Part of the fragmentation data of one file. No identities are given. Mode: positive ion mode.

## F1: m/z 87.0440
87.0441: 100.0
72.9885: 0.7
70.0652: 13.6
69.8736: 5.4
69.7803: 3.8

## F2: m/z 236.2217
231.9332: 18.2
213.9218: 100.0
203.9381: 21.0
195.9963: 50.1
195.1380: 65.3
194.1174: 80.0
180.1099: 22.6
169.9325: 66.2
57.0702: 23.9
55.9346: 53.0

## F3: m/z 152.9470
76.1500: 14.1
69.7816: 100.0

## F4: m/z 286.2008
270.9555: 8.7
226.1787: 9.7
195.9963: 100.0
195.1371: 10.6
194.1180: 74.6
181.0148: 8.4
135.1243: 8.7
70.1018: 37.6
68.0948: 7.4
52.9618: 8.2

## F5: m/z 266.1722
266.1728: 100.0
195.1038: 3.0
194.1181: 2.6
77.0417: 3.9
59.0316: 3.7

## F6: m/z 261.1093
261.1091: 100.0
195.9956: 1.7
195.1388: 0.6
194.1174: 2.1
63.9679: 0.6
50.9149: 0.6

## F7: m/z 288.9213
220.9342: 33.4
90.9765: 100.0

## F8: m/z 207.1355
207.1360: 100.0
195.9969: 12.2
195.1379: 8.4
194.1176: 31.0
190.0801: 14.0
162.8320: 7.0
115.9640: 11.5
115.0583: 7.6
93.0700: 7.8
62.9224: 8.2

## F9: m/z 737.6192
737.6199: 100.0
735.9534: 6.1
735.8427: 9.5
735.7295: 13.3
735.6190: 5.2
735.5065: 5.6
726.6155: 5.3
726.5031: 10.2
726.3925: 8.7
726.2813: 6.6

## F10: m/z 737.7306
737.7291: 100.0
736.0634: 5.3
735.9509: 7.1
735.8380: 7.7
735.7270: 13.4
735.6155: 9.9
726.5020: 7.5
726.3900: 8.4
726.2772: 5.8
726.1652: 5.4

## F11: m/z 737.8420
737.8427: 100.0
736.0634: 7.9
735.8406: 14.0
735.7285: 16.1
735.6168: 11.9
726.6154: 9.2
726.5021: 11.4
726.3914: 13.6
726.2792: 8.0
726.1696: 8.7

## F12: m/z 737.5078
737.5061: 100.0
735.9537: 9.5
735.8403: 12.7
735.7293: 14.3
735.6161: 7.6
735.5051: 10.5
726.6168: 8.5
726.5007: 9.7
726.3895: 12.6
726.2772: 8.8

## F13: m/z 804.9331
804.9315: 100.0
803.1795: 5.8
802.9326: 6.6
802.8029: 8.7
802.6813: 3.8
802.5559: 7.8
802.4282: 3.8
799.4286: 4.7
778.4120: 3.2
778.0413: 3.8

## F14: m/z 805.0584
805.0581: 100.0
803.1832: 3.8
802.9299: 6.3
802.8044: 6.3
802.6830: 2.7
802.5538: 12.5
802.4291: 2.8
791.9258: 3.0
778.4195: 2.3
778.2988: 2.6

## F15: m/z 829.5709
829.5698: 100.0
827.6944: 3.9
827.5699: 5.8
827.4442: 3.8
827.3187: 7.3
824.4467: 3.5
824.1953: 3.2
817.0660: 3.3
816.6940: 4.6
816.4412: 3.0

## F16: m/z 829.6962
829.6945: 100.0
827.6964: 3.6
827.5685: 7.3
827.4433: 7.7
827.3156: 4.5
825.5683: 2.2
824.0654: 2.9
816.9343: 2.1
816.6917: 2.6
816.5671: 3.7
